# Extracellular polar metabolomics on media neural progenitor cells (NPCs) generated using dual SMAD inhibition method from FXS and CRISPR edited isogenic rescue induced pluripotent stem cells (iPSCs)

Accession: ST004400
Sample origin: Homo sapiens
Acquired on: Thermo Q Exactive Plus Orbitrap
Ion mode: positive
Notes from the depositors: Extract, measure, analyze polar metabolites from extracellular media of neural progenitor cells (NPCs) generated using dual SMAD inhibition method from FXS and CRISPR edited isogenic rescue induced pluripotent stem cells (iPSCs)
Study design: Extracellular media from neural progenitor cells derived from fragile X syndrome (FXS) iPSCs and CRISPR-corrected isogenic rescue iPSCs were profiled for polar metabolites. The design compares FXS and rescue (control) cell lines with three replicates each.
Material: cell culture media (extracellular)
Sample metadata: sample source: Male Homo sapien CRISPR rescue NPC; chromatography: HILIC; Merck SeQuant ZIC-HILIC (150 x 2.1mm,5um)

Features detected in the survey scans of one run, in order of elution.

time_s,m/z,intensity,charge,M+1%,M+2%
629,105.099,9.5e4,-,-,-
629,133.079,4.6e4,-,-,-
629,128.107,4.2e4,-,-,-
629,178.086,3.7e4,-,-,-
630,134.118,1.7e5,-,-,-
630,332.331,6.3e4,-,-,-
630,148.087,5.4e4,-,-,-
630,147.092,5.3e4,-,-,-
630,123.051,4.7e4,-,-,-
630,100.051,4.6e4,-,-,-
630,110.073,3.6e4,-,-,-
632,188.176,2.9e5,-,-,-
632,105.106,8.8e4,-,-,-
632,188.139,4.8e4,-,-,-
633,70.066,5.1e5,-,-,-
633,191.081,9.9e4,-,-,-
633,118.090,9.7e4,-,-,-
633,311.945,6.2e4,-,-,-
633,180.044,5.8e4,-,-,-
633,176.139,5.6e4,-,-,-
633,130.106,4.9e4,-,-,-
633,120.972,4.3e4,-,-,-
634,126.103,5.5e5,-,-,-
634,239.159,4.8e4,-,-,-
634,84.012,4.4e4,-,-,-
636,142.134,7.2e4,-,-,-
636,94.045,6.8e4,-,-,-
637,75.100,3.5e5,-,-,-
637,118.082,1.1e5,-,-,-
637,88.079,8.8e4,-,-,-
637,89.073,7.1e4,-,-,-
637,130.123,7.0e4,-,-,-
637,250.176,6.5e4,-,-,-
637,96.958,6.2e4,-,-,-
637,118.092,5.0e4,-,-,-
637,130.097,4.5e4,-,-,-
637,213.094,3.8e4,-,-,-
639,298.197,9.3e4,-,-,-
639,231.181,8.3e4,-,-,-
639,312.212,6.8e4,-,-,-
